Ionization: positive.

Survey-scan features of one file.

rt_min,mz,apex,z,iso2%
12.78,111.975,1.0e1,-,-
12.79,429.316,5.3e1,1,-
12.79,111.518,5.0e1,-,-
12.79,124.959,1.0e1,-,-
12.80,128.952,1.6e1,-,-
12.81,165.985,2.7e1,-,-
12.84,223.985,2.9e1,-,-
12.84,517.404,1.0e1,-,-
12.85,140.951,2.2e1,-,-
12.85,386.297,1.1e1,-,-
12.85,178.987,1.1e1,-,-
12.86,112.519,3.1e1,-,-
12.86,128.955,2.1e1,-,-
12.86,100.012,2.1e1,-,-
12.86,138.971,1.7e1,-,-
12.86,363.311,1.4e1,-,-
12.86,301.138,1.1e1,-,-
12.86,183.964,1.0e1,-,-
12.87,241.885,2.5e1,-,-
12.88,115.965,3.8e1,-,-
12.88,141.983,3.7e1,-,-
12.88,159.964,1.3e1,-,-
12.88,149.987,1.1e1,-,-
12.89,385.292,3.7e1,-,-
12.89,169.974,1.0e1,-,-
12.90,145.952,2.8e1,-,-
12.90,243.883,2.7e1,-,-
12.90,117.957,1.4e1,-,-
12.90,154.973,4.0e1,-,-
12.90,102.032,1.0e1,-,-
12.91,128.951,1.7e1,-,-
12.92,313.902,1.3e1,-,-
12.93,111.521,5.3e1,-,-
12.94,184.989,6.0e1,-,-
12.94,186.977,3.8e1,-,-
12.94,113.015,3.6e1,-,-
12.94,473.341,2.0e1,-,-
12.95,186.972,4.6e1,-,-
12.95,158.962,4.3e1,-,-
12.97,141.959,6.0e1,-,-
12.97,145.954,2.6e1,-,-
12.98,337.276,1.4e1,-,-
12.99,140.995,4.2e1,-,-
13.00,241.880,2.8e1,-,-
13.01,117.958,1.7e1,-,-
13.01,128.953,1.5e1,-,-
13.01,100.011,2.0e1,-,-
13.05,243.885,3.0e1,-,-
13.05,101.072,2.5e1,-,-
13.05,102.034,1.1e1,-,-
13.06,108.960,1.4e1,-,-
13.06,111.519,5.9e1,-,-
13.06,223.987,3.5e1,-,-
13.07,101.006,1.0e1,-,-
13.08,137.967,2.3e1,-,-
13.08,429.325,1.9e1,-,-
13.08,101.506,1.3e1,-,-
13.09,186.980,2.9e1,-,-
13.10,141.961,6.7e1,-,-
13.10,178.987,1.5e1,-,-
13.11,341.267,3.3e1,-,-
13.13,128.953,1.8e1,-,-
13.15,142.986,2.5e1,-,-
13.15,125.970,1.4e1,-,-
13.15,130.967,1.4e1,-,-
13.15,124.960,1.1e1,-,-
13.17,243.885,3.4e1,-,-
13.17,140.947,1.5e1,-,-
13.17,575.404,1.1e1,-,-
13.18,297.244,1.2e1,-,-
13.19,241.883,3.2e1,-,-
13.19,223.987,3.2e1,-,-
13.19,526.416,1.1e1,-,-
13.20,154.967,4.3e1,-,-
13.20,140.994,4.2e1,-,-
13.20,115.966,3.8e1,-,-
13.21,154.964,2.6e1,-,-
13.21,101.508,1.0e1,-,-
13.23,195.995,1.3e1,-,-
13.23,138.975,2.4e1,-,-
13.24,182.963,5.3e1,-,-
13.25,100.008,1.5e1,-,-
13.26,112.517,3.1e1,-,-
13.26,101.011,1.4e1,-,-
13.27,142.992,1.7e1,-,-
13.28,243.889,3.4e1,-,-
13.28,156.989,1.0e1,-,-
13.30,241.887,3.1e1,-,-
13.31,124.960,1.0e1,-,-
13.32,130.963,1.1e1,-,-
13.33,112.960,9.8e0,-,-
13.34,156.993,1.3e1,-,-
13.36,140.953,1.7e1,-,-
13.36,101.008,1.3e1,-,-
13.37,183.965,1.3e1,-,-
13.38,165.986,2.5e1,-,-
13.39,145.956,3.0e1,-,-
13.39,158.963,4.1e1,-,-
13.39,256.922,1.5e1,-,-
13.39,195.989,1.4e1,-,-
